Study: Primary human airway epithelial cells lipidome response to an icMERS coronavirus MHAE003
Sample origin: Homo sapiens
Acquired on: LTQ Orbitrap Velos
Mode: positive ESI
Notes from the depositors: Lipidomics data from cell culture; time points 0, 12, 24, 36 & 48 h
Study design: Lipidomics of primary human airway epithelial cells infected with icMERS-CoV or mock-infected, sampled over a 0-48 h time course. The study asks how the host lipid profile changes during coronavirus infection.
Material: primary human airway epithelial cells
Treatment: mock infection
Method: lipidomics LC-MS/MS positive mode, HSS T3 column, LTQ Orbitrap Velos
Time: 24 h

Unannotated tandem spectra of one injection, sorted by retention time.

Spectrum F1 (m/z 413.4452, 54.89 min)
{"peak_mz": [161.1993, 217.0530, 300.6740, 313.3343, 341.6780, 342.6992, 343.6980, 369.1754, 370.0878, 382.6725, 383.7400, 385.4649, 395.6591],
 "int": [501, 608, 1396, 767, 1724, 2135, 1265, 10000, 1719, 541, 409, 509, 5044]}

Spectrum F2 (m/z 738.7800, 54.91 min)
{"peak_mz": [120.9661, 121.1008, 146.9816, 164.0081, 184.0731, 185.0764, 279.2679, 369.3928, 533.4895, 555.4778, 575.5016, 597.4846, 679.4675, 695.4625],
 "int": [4651, 402, 5005, 9053, 4756, 1125, 1384, 454, 911, 765, 7188, 10000, 3872, 1711]}

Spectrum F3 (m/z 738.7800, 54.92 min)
{"peak_mz": [597.6711, 615.7448, 679.6515, 695.6565, 720.8901],
 "int": [5449, 587, 10000, 9116, 1088]}

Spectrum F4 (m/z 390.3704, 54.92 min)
{"peak_mz": [109.1013, 251.1704, 292.2997, 306.1816, 323.9663, 372.3633, 390.3704],
 "int": [61, 50, 1099, 357, 55, 105, 10000]}

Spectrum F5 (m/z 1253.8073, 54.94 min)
{"peak_mz": [297.2916, 354.3785, 419.4854, 538.8960, 611.5906, 678.6270, 693.9359, 716.8540, 758.7496, 784.8837, 892.9688, 897.8735, 945.2085, 947.6704, 963.0092, 1012.9338, 1048.9041, 1140.1570, 1142.3236, 1236.3407, 1237.6642, 1240.2577],
 "int": [5166, 2717, 3013, 2507, 3582, 3135, 2773, 10000, 2996, 2983, 2467, 2852, 2625, 2710, 3604, 2866, 3474, 2383, 2996, 4753, 4119, 4915]}

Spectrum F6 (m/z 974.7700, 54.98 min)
{"peak_mz": [368.3889, 383.1396, 439.2032, 495.2650, 551.3282, 607.3896],
 "int": [822, 437, 4124, 10000, 4824, 720]}

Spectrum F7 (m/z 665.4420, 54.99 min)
{"peak_mz": [342.2859, 459.4691, 539.5018, 552.6511, 553.5618, 555.5872, 580.5627, 581.6944, 605.8918, 607.6559, 608.5937, 609.5970, 610.5710, 630.8551, 646.7688, 647.7302, 648.7546],
 "int": [955, 440, 406, 955, 924, 425, 1329, 1421, 507, 1306, 9486, 10000, 405, 1131, 5169, 5849, 2353]}

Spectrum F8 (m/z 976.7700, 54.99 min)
{"peak_mz": [95.0857, 281.2471, 309.2784, 439.2029, 440.2062, 441.2115, 495.2649, 496.2690, 497.2725],
 "int": [447, 9570, 10000, 1008, 1220, 446, 670, 1024, 717]}

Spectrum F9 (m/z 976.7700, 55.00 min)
{"peak_mz": [496.4547, 551.5312, 552.5446, 553.5643, 607.6184, 608.6256, 609.6186],
 "int": [458, 681, 1754, 1212, 3779, 10000, 7969]}

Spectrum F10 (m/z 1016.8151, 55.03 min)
{"peak_mz": [113.9387, 133.8576, 187.1219, 195.2221, 281.2473, 283.2620, 301.0745, 309.2780, 347.1743, 368.3838, 601.9961, 779.1198, 823.0917, 941.8110],
 "int": [478, 412, 456, 476, 10000, 1962, 436, 8530, 469, 820, 480, 472, 461, 442]}

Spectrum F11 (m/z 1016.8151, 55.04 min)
{"peak_mz": [281.3128, 309.3674, 430.3753, 441.3865, 442.3521, 549.8705, 607.4791, 628.5197, 631.8308, 649.6833, 654.6746, 656.8005, 668.8289, 673.0983, 680.0875, 748.5825, 852.2040, 896.9056, 985.3062, 999.1825, 999.9847, 1000.6464],
 "int": [9849, 10000, 858, 544, 770, 541, 2128, 442, 443, 449, 1043, 1034, 537, 492, 530, 445, 443, 458, 619, 5825, 2896, 501]}

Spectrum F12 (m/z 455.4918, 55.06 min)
{"peak_mz": [204.1960, 204.9468, 219.1737, 358.7945, 368.6678, 379.0446, 384.9644, 401.4132, 411.6896, 412.6958, 415.6747, 421.7021, 424.7476, 425.7825, 426.6541, 427.3535, 438.5255, 440.6801],
 "int": [1682, 695, 1537, 551, 448, 668, 428, 1255, 744, 405, 482, 1946, 403, 836, 2673, 498, 10000, 878]}

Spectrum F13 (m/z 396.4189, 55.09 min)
{"peak_mz": [97.9099, 111.0925, 127.1636, 128.1648, 151.0737, 155.1530, 156.0583, 189.1935, 218.2633, 236.1257, 319.6524, 337.6833, 338.7699, 341.2019, 342.2596, 350.6706, 353.6975, 360.6523, 368.6804, 379.6511],
 "int": [915, 569, 1127, 756, 591, 521, 526, 665, 1180, 458, 521, 1135, 2144, 10000, 625, 1420, 995, 1561, 981, 3767]}

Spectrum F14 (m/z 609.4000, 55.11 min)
{"peak_mz": [496.4919, 497.4693, 551.5596, 552.5618, 553.5088, 554.2245],
 "int": [577, 1010, 414, 3997, 10000, 456]}

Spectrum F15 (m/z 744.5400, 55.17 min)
{"peak_mz": [184.1479, 601.7292, 602.7443, 603.7441],
 "int": [1050, 886, 1316, 10000]}

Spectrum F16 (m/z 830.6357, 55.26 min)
{"peak_mz": [184.1784, 508.6203, 537.8431, 556.6371, 575.7654, 605.9174, 631.8359, 643.9094, 645.2128, 645.8370, 646.7703, 647.8020, 661.6930, 676.7299, 717.8761, 718.7968, 732.9264, 743.6882, 771.7664, 772.8483, 786.9054, 813.0505],
 "int": [5737, 805, 509, 452, 2256, 411, 1115, 704, 2834, 10000, 709, 1588, 561, 815, 599, 1371, 757, 503, 7695, 4395, 493, 2708]}

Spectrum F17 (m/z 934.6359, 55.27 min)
{"peak_mz": [263.1014, 348.3989, 360.4026, 376.1010, 561.7825, 572.6074, 611.7463, 627.8318, 629.9412, 740.7816, 748.9740, 752.7556, 822.2805, 840.5496, 858.3481, 875.3738, 876.8981, 900.0605, 903.0436, 916.0865, 916.9983, 917.8693],
 "int": [1730, 1962, 1935, 1840, 2034, 1815, 4558, 2220, 6064, 2507, 6733, 2096, 2100, 2637, 1859, 1915, 5562, 2318, 3777, 3115, 10000, 5122]}

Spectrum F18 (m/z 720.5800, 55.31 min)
{"peak_mz": [184.1503, 185.0681, 677.7012],
 "int": [10000, 2026, 1092]}

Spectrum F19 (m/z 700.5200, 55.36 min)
{"peak_mz": [335.3828, 336.3759, 337.3674, 364.3887, 365.3979, 366.3889, 390.3936, 391.3915, 392.4031, 681.7777, 682.7397],
 "int": [1497, 2534, 1401, 7832, 10000, 5068, 589, 934, 508, 1564, 3018]}

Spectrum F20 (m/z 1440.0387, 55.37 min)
{"peak_mz": [99.1233, 137.8701, 143.0189, 184.0730, 185.0756, 197.1734, 270.3069, 454.2089, 499.9067, 601.5065, 639.7970, 747.1157, 826.4249, 985.9286, 1092.0599, 1100.3824, 1189.0258, 1268.8666, 1297.5250, 1310.9017, 1360.9109, 1415.2303],
 "int": [637, 641, 721, 10000, 1600, 652, 642, 630, 616, 1042, 693, 619, 749, 705, 658, 617, 648, 695, 1637, 786, 789, 699]}

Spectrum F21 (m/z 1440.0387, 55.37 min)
{"peak_mz": [364.4255, 601.7546, 698.7388, 719.9109, 742.7263, 784.9541, 965.1506],
 "int": [733, 10000, 3145, 635, 7432, 563, 1121]}

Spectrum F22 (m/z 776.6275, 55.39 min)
{"peak_mz": [184.0731, 185.0767, 186.0773, 187.0810],
 "int": [10000, 2834, 3035, 634]}

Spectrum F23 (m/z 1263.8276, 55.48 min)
{"peak_mz": [338.2671, 496.6830, 508.5130, 542.6273, 629.0892, 648.9225, 659.5602, 710.2037, 719.0079, 839.7269, 882.9188, 908.9790, 972.3085, 973.1035, 1002.7710, 1051.0616, 1095.2362, 1152.4174, 1171.1796, 1200.3079, 1205.1499, 1246.2159],
 "int": [2333, 3032, 2911, 2195, 4355, 10000, 4053, 3340, 7228, 2477, 2326, 2528, 2390, 7870, 3036, 3204, 8388, 5016, 2844, 4882, 5691, 4181]}

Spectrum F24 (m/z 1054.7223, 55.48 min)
{"peak_mz": [550.8098, 568.7588, 730.8038, 892.8531],
 "int": [1665, 10000, 2386, 4573]}

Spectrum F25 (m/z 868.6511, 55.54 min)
{"peak_mz": [184.1061, 308.1434, 427.7023, 561.8259, 604.8292, 627.7345, 632.8561, 674.7290, 681.6466, 683.8167, 714.6748, 737.7694, 757.0765, 765.8596, 808.9188, 810.0350, 810.9304, 812.0192, 826.0232, 836.9116, 850.9910, 851.9825],
 "int": [557, 1219, 520, 1630, 515, 968, 681, 1260, 504, 2991, 743, 673, 1653, 528, 1044, 1031, 10000, 542, 604, 895, 4009, 1304]}

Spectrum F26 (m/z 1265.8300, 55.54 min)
{"peak_mz": [310.6850, 394.8370, 483.0385, 521.2177, 532.5322, 548.3846, 635.8291, 668.0106, 709.8638, 712.1572, 758.8335, 832.5177, 855.1228, 925.0308, 985.1796, 1061.8191, 1078.2900, 1153.6442, 1189.0045, 1191.0538, 1236.4808, 1248.4856],
 "int": [10000, 3699, 1609, 1654, 1337, 1294, 1608, 4131, 3335, 2476, 1289, 2825, 6006, 2329, 1261, 1937, 1594, 1732, 1348, 2852, 2705, 1786]}

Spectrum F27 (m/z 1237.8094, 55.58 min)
{"peak_mz": [636.6923, 661.5853, 680.7738, 773.6831, 810.8160, 811.9795, 812.6202, 829.6805, 830.7837, 940.6937, 942.9854, 996.1311, 996.9257, 1051.8563, 1066.9891, 1098.5956, 1179.4803, 1182.2064, 1183.0850, 1191.3185, 1220.5686, 1221.1866],
 "int": [2267, 2651, 2720, 3608, 1974, 3271, 1893, 3411, 5063, 6060, 1664, 4929, 10000, 2009, 1903, 4946, 3462, 1705, 3455, 2108, 2401, 3313]}

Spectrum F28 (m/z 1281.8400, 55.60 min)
{"peak_mz": [281.8614, 528.3463, 592.8463, 622.5384, 663.2732, 717.0974, 734.9196, 743.0751, 744.9413, 791.6384, 968.9093, 990.1808, 1014.1416, 1039.0266, 1079.2343, 1222.4292, 1230.6895, 1239.6337, 1248.3143, 1250.1505, 1263.3459, 1264.3063],
 "int": [1102, 1530, 1521, 3071, 1153, 3643, 3003, 1924, 10000, 1987, 2034, 996, 4209, 1141, 2391, 1718, 1519, 1873, 3950, 1440, 1748, 6650]}

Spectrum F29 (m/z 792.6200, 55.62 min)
{"peak_mz": [184.1453, 605.7960, 606.7921, 607.7915, 612.8275, 630.8856, 651.7776, 734.7850],
 "int": [508, 1423, 1975, 10000, 2234, 624, 2225, 442]}

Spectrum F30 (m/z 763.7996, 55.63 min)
{"peak_mz": [184.0730, 185.0766, 382.4040],
 "int": [10000, 1266, 9507]}

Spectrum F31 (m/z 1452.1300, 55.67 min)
{"peak_mz": [716.7980, 717.8284, 718.7964, 732.8401, 734.7980, 735.8265, 748.8143, 917.8788],
 "int": [609, 717, 10000, 994, 6343, 975, 1312, 925]}

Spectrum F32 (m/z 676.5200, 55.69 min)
{"peak_mz": [364.4316, 365.4380, 366.4287, 535.7904, 657.7682, 658.7848],
 "int": [6558, 10000, 6108, 461, 593, 3340]}

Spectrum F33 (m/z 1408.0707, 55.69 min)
{"peak_mz": [592.7000, 662.5383, 671.6755, 674.9887, 719.9486, 734.7670, 735.8151, 766.9760, 785.7424, 810.9852, 981.1150, 1076.9565, 1132.9796, 1225.3239, 1393.9801],
 "int": [533, 560, 714, 983, 486, 10000, 1315, 767, 487, 2249, 642, 778, 422, 854, 2006]}

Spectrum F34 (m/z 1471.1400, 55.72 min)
{"peak_mz": [734.8314, 735.8010, 736.7783, 737.7935, 748.8105, 749.7993, 750.7871, 918.8992, 919.8983, 1411.4895],
 "int": [5845, 10000, 6812, 996, 826, 1703, 1166, 627, 495, 491]}

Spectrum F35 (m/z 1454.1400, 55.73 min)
{"peak_mz": [718.7954, 719.8140, 720.8530, 732.7988, 733.8984, 734.8063, 735.7953, 736.7959, 748.7679, 749.8812, 917.9673, 918.9320, 1394.4735],
 "int": [8818, 10000, 1941, 945, 1444, 5400, 6597, 1622, 940, 1523, 760, 1104, 699]}

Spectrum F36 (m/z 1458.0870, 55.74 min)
{"peak_mz": [575.8362, 601.7180, 716.8527, 719.8715, 720.9043, 721.8445, 731.0200, 734.0878, 734.8440, 735.9764, 736.7490, 737.8837, 738.8940, 740.8191, 742.7999, 748.9137, 751.9229, 773.8480, 784.7442],
 "int": [1063, 2759, 2188, 782, 1572, 1514, 459, 593, 10000, 1160, 1145, 1718, 760, 620, 4126, 551, 652, 535, 1224]}

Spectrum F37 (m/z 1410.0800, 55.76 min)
{"peak_mz": [385.2278, 675.7275, 692.8705, 704.8809, 706.9247, 718.9269, 719.9174, 734.8625, 735.9796, 737.0897, 737.9575, 760.9072, 772.8250, 784.8163, 811.9750, 858.8684, 859.7888, 883.8767, 902.0331, 1117.5765, 1334.2533, 1389.5077],
 "int": [604, 1315, 3672, 891, 1296, 1453, 1121, 10000, 5845, 609, 1000, 583, 1329, 3550, 1151, 5391, 5742, 959, 1854, 540, 1538, 865]}

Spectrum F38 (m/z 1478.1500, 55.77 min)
{"peak_mz": [718.8043, 719.7871, 734.8167, 735.7821, 736.7646, 742.8125, 743.8369, 744.8238, 748.7833, 749.8109, 757.9275, 758.8701, 760.7884, 774.8963, 917.8075, 1419.4557],
 "int": [2666, 414, 6831, 2551, 622, 2573, 2917, 10000, 1536, 400, 461, 1342, 1810, 407, 784, 614]}

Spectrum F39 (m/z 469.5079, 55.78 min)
{"peak_mz": [135.1785, 274.3426, 295.7600, 343.8187, 347.3980, 358.4268, 368.6703, 382.6505, 385.3454, 408.7418, 423.7031, 429.1342, 433.6526, 434.5259, 435.4450, 438.7932, 439.6599, 450.6896],
 "int": [1851, 1392, 1053, 1044, 3951, 1099, 1346, 10000, 1088, 1149, 1700, 2155, 1478, 2146, 1949, 2616, 2713, 2202]}

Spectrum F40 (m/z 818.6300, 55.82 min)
{"peak_mz": [184.1086, 631.7797, 632.8234, 633.7894, 760.8561],
 "int": [460, 1265, 1262, 10000, 535]}

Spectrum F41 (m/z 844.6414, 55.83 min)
{"peak_mz": [184.0948, 657.8412, 658.8237, 659.8115, 826.8804],
 "int": [10000, 466, 1127, 5029, 680]}

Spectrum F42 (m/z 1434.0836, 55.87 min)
{"peak_mz": [673.8096, 716.8795, 718.9253, 734.9681, 760.9507, 761.9589, 786.6194, 857.5516, 1361.7025, 1408.3225, 1423.7671],
 "int": [650, 2347, 2654, 670, 10000, 3801, 453, 583, 587, 419, 455]}

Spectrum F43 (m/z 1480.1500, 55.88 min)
{"peak_mz": [718.7980, 719.8108, 720.8101, 732.7882, 733.8033, 734.7815, 735.8191, 744.8293, 745.8207, 746.8160, 760.8368, 761.7888, 762.7923, 774.8022, 775.8502, 943.9248, 944.9368, 1420.5292],
 "int": [9268, 10000, 2295, 891, 1216, 1489, 1076, 1453, 2001, 562, 5703, 6855, 1495, 1050, 1461, 646, 948, 961]}

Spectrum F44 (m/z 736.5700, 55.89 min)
{"peak_mz": [184.0730, 185.0766, 186.0773],
 "int": [10000, 2445, 1052]}

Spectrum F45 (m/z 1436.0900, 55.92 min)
{"peak_mz": [308.2577, 718.1829, 718.9017, 719.8605, 720.9301, 732.8740, 736.0082, 761.1707, 761.9081, 763.0717, 784.9594, 836.7911, 858.7963, 859.9188, 884.8180, 885.8782, 901.9913],
 "int": [799, 2915, 10000, 899, 566, 2281, 418, 719, 1362, 1484, 506, 601, 2664, 1766, 1802, 2705, 695]}

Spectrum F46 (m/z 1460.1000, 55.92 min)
{"peak_mz": [567.6040, 716.8046, 718.8120, 730.6901, 735.1103, 742.8606, 745.0069, 756.7659, 760.8402, 761.7209, 902.1342, 1362.7380],
 "int": [626, 713, 5479, 826, 506, 3508, 1486, 515, 10000, 1296, 513, 515]}

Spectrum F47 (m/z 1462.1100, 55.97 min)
{"peak_mz": [308.2094, 718.8455, 742.9095, 744.8636, 760.8845, 761.9677, 884.8551, 885.8524, 886.5615, 902.0653, 1326.7397],
 "int": [1042, 1559, 495, 2125, 1205, 1626, 10000, 6191, 803, 718, 495]}

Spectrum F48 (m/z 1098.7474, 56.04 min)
{"peak_mz": [594.8336, 612.8116, 774.7886, 936.9672, 1080.9133],
 "int": [1656, 10000, 1542, 3191, 773]}

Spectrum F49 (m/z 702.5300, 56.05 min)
{"peak_mz": [311.2580, 312.2614, 313.2640, 390.2775, 391.2804, 392.2837],
 "int": [6665, 10000, 5239, 615, 1423, 1236]}

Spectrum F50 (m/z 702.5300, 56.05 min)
{"peak_mz": [390.4025, 391.4212, 392.4152, 684.7458],
 "int": [5654, 10000, 7021, 3357]}

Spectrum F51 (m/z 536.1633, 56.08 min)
{"peak_mz": [149.0449, 167.0554, 221.0842, 223.0635, 239.0948, 281.0512, 299.0617, 340.3212, 341.0177, 344.9763, 359.0286, 415.0365],
 "int": [4819, 1776, 1002, 1042, 654, 5400, 10000, 511, 685, 2119, 1570, 4460]}

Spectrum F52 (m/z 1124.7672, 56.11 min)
{"peak_mz": [255.2891, 423.7751, 466.9903, 620.8579, 638.8094, 702.6332, 707.0704, 801.2212, 848.3483, 891.3259, 925.4565, 934.3556, 946.0581, 962.4387, 988.8253, 1013.3785, 1021.9246, 1035.5270, 1047.3588, 1088.8168, 1107.2561, 1114.8994],
 "int": [1257, 5970, 2013, 7710, 10000, 7130, 1548, 6900, 2403, 1167, 1038, 1249, 1712, 1477, 1484, 6390, 846, 955, 9977, 1390, 5280, 1232]}

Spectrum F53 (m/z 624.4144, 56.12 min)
{"peak_mz": [295.3275, 297.8489, 357.4337, 564.8658, 567.6722, 568.5860, 581.8807, 589.0084, 606.8298, 607.9233],
 "int": [893, 498, 490, 2493, 903, 2939, 652, 872, 10000, 1285]}

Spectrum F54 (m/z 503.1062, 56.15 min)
{"peak_mz": [149.0447, 167.0552, 221.0839, 239.0943, 281.0508, 299.0615, 326.9667, 341.0172, 344.9757, 359.0284, 415.0361],
 "int": [10000, 3813, 2009, 1183, 5264, 8628, 660, 688, 5645, 1855, 2603]}

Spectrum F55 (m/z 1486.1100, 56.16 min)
{"peak_mz": [482.6562, 627.7863, 635.6475, 724.7921, 742.8577, 758.7678, 760.8753, 761.8815, 762.8963, 763.9579, 768.8506, 786.6462, 788.5081, 908.8167, 1190.4716, 1272.6112, 1284.2073, 1330.3485, 1375.5624, 1380.6654, 1382.7358, 1404.9801],
 "int": [1024, 1252, 711, 2024, 1656, 1243, 5996, 10000, 1746, 1356, 1467, 2808, 1012, 1000, 1676, 1770, 854, 1692, 760, 647, 3806, 959]}

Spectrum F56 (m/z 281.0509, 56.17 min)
{"peak_mz": [225.0433, 265.0195, 266.9989, 281.0511],
 "int": [98, 2025, 1018, 10000]}

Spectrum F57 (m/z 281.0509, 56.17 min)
{"peak_mz": [111.0889, 159.1277, 206.2372, 207.1871, 208.2440, 213.2629, 235.2223, 236.2360, 252.1747, 265.2304],
 "int": [2199, 1310, 6749, 10000, 653, 2583, 5638, 4184, 693, 2886]}

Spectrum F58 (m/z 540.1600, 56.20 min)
{"peak_mz": [149.0447, 150.0438, 151.0413, 167.0551, 169.0517, 281.0500, 282.0515, 283.0483, 284.0491, 285.0449, 299.0612, 300.0612, 301.0585, 302.0593, 303.0561, 346.9743, 348.9718, 361.0264, 363.0234, 417.0344, 418.0343, 419.0323],
 "int": [5269, 1137, 3481, 1957, 1453, 1403, 1340, 4626, 1317, 1912, 2849, 2122, 10000, 3071, 4023, 1793, 1832, 1241, 1311, 2267, 1660, 6177]}

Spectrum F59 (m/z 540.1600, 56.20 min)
{"peak_mz": [283.1659, 285.1383, 507.2721, 523.2358],
 "int": [762, 408, 3093, 10000]}

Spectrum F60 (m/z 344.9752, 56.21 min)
{"peak_mz": [135.1807, 149.1555, 217.0196, 232.1102, 240.1052, 254.1252, 255.2899, 275.9692, 329.2209],
 "int": [5584, 8854, 10000, 3707, 4719, 3327, 1950, 2968, 6646]}

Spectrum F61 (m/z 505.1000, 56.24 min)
{"peak_mz": [124.9999, 149.0448, 150.0438, 151.0416, 163.0157, 167.0553, 169.0524, 221.0839, 281.0512, 282.0502, 283.0486, 299.0620, 300.0626, 301.0586, 343.0153, 344.9777, 345.9759, 346.9738, 361.0264, 417.0338, 445.2710, 449.3524],
 "int": [779, 10000, 866, 2741, 1073, 3514, 914, 1670, 2491, 1227, 2859, 3988, 1848, 5559, 1167, 1921, 920, 4389, 1854, 4242, 3162, 845]}

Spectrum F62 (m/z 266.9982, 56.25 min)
{"peak_mz": [95.0854, 97.1244, 98.0960, 137.9866, 167.1190, 176.9087, 195.9051, 201.9793, 210.1847, 258.9213],
 "int": [4810, 2883, 4275, 3002, 3681, 3301, 3532, 2982, 4582, 10000]}

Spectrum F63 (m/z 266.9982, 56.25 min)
{"peak_mz": [137.1561, 139.1801, 166.0964, 167.1867, 168.0602, 223.2625, 225.9591, 240.1421, 246.0888],
 "int": [3504, 6669, 4192, 5845, 1501, 6681, 10000, 5259, 1279]}
